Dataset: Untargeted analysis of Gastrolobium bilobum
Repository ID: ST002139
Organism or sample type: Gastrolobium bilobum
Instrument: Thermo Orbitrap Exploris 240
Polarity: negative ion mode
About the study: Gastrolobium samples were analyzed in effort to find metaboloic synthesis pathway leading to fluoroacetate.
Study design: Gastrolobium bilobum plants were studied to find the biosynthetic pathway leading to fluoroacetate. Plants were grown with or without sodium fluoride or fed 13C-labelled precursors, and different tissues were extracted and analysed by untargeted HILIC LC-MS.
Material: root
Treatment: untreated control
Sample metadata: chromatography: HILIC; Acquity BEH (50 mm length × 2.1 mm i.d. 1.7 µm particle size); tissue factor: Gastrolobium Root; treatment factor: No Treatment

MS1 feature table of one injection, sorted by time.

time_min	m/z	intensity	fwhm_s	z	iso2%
0.48	218.046	8.3e4	2	-	-
0.48	236.830	6.4e4	1	-	-
0.48	196.906	5.2e4	1	-	-
0.48	389.064	2.0e5	7	-	-
0.48	222.874	1.3e5	4	-	-
0.48	204.932	1.0e5	7	-	-
0.48	253.889	6.3e4	1	-	-
0.49	162.914	4.5e5	6	-	-
0.49	362.073	3.7e5	2	-	-
0.49	249.922	2.1e5	7	-	-
0.49	278.068	1.5e5	2	-	-
0.49	435.188	8.8e4	2	-	-
0.49	294.042	7.7e4	2	-	-
0.49	317.927	6.5e4	1	-	-
0.49	147.963	5.5e4	3	-	-
0.49	93.008	4.6e5	10	-	-
0.49	115.921	1.9e5	6	-	-
0.49	299.892	1.3e5	6	-	-
0.49	244.904	1.1e5	6	-	-
0.49	348.869	9.7e4	5	-	-
0.49	256.086	8.0e4	1	-	-
0.49	182.993	8.7e4	3	-	-
0.50	159.919	2.4e5	6	-	-
0.50	304.078	1.9e5	2	-	-
0.50	103.920	1.1e5	1	-	-
0.50	250.072	4.9e4	4	-	-
0.50	225.870	1.0e5	5	-	-
0.50	163.929	8.8e4	2	-	-
0.50	232.859	7.5e4	3	-	-
0.50	190.916	7.0e4	1	-	-
0.50	234.041	6.9e4	4	-	-
0.50	202.929	6.1e4	1	-	-
0.50	194.906	3.6e5	6	-	-
0.50	99.926	8.3e4	4	-	-
0.50	135.895	7.2e4	7	-	-
0.50	60.475	6.9e4	2	-	-
0.51	163.918	7.0e4	2	-	-
0.51	216.884	6.3e4	1	-	-
0.51	209.949	1.3e5	6	-	-
0.51	242.906	1.1e5	7	-	-
0.51	142.929	1.0e5	5	-	-
0.51	148.970	8.8e4	2	-	-
0.51	346.078	6.7e4	1	-	-
0.51	252.916	6.0e4	3	-	-
0.51	146.922	5.9e4	3	-	-
0.51	180.888	5.2e4	1	-	-
0.51	80.002	4.7e4	2	-	-
0.51	136.892	1.7e5	5	-	-
0.51	212.911	1.1e5	4	-	-
0.51	226.869	8.1e4	7	-	-
0.51	294.062	7.4e4	2	-	-
0.51	316.739	6.1e4	4	-	-
0.51	228.905	5.0e4	3	-	-
0.51	332.895	1.6e5	2	-	-
0.51	227.059	1.5e5	7	-	-
0.51	402.838	1.1e5	4	-	-
0.51	418.099	9.8e4	3	-	-
0.51	369.871	6.1e4	2	-	-
0.51	411.119	5.2e4	3	-	-
0.51	474.042	4.4e4	1	-	-
0.52	134.895	4.8e5	7	-	-
0.52	208.032	2.3e5	2	-	-
0.52	172.955	4.4e4	1	-	-
0.52	241.883	1.7e5	1	-	-
0.52	153.869	9.1e4	3	-	-
0.52	425.135	6.4e4	4	-	-
0.52	154.015	5.8e4	2	-	-
0.52	194.989	5.2e4	3	-	-
0.52	356.172	4.8e4	2	-	-
0.52	284.838	1.6e5	1	-	-
0.52	387.843	4.8e4	1	-	-
0.52	223.872	4.3e5	7	-	-
0.52	120.032	1.9e5	3	-	-
0.52	282.841	1.7e5	1	-	-
0.52	163.897	1.5e5	5	-	-
0.52	197.852	8.8e4	2	-	-
0.52	170.884	5.3e4	2	-	-
0.53	212.885	2.7e5	3	-	-
0.53	224.827	2.0e5	1	-	-
0.53	222.830	1.8e5	1	-	-
0.53	215.881	1.4e5	3	-	-
0.53	155.866	6.1e4	3	-	-
0.53	383.848	5.0e4	1	-	-
0.53	119.908	4.8e4	3	-	-
0.53	165.895	4.3e4	1	-	-
0.53	224.909	4.3e5	10	-	-
0.53	261.893	1.8e5	2	-	-
0.53	195.811	1.3e5	1	-	-
0.53	199.805	8.4e4	1	-	-
0.53	226.824	5.7e4	1	-	-
0.53	188.895	5.3e4	2	-	-
0.53	217.879	4.6e4	1	-	-
0.53	197.808	1.7e5	1	-	-
0.53	297.869	1.5e5	1	-	-
0.53	299.866	1.5e5	1	-	-
0.53	263.890	1.4e5	2	-	-
0.53	229.901	1.3e5	4	-	-
0.53	168.887	1.2e5	3	-	-
0.53	116.035	9.8e4	2	-	-
0.53	292.896	9.0e4	7	-	-
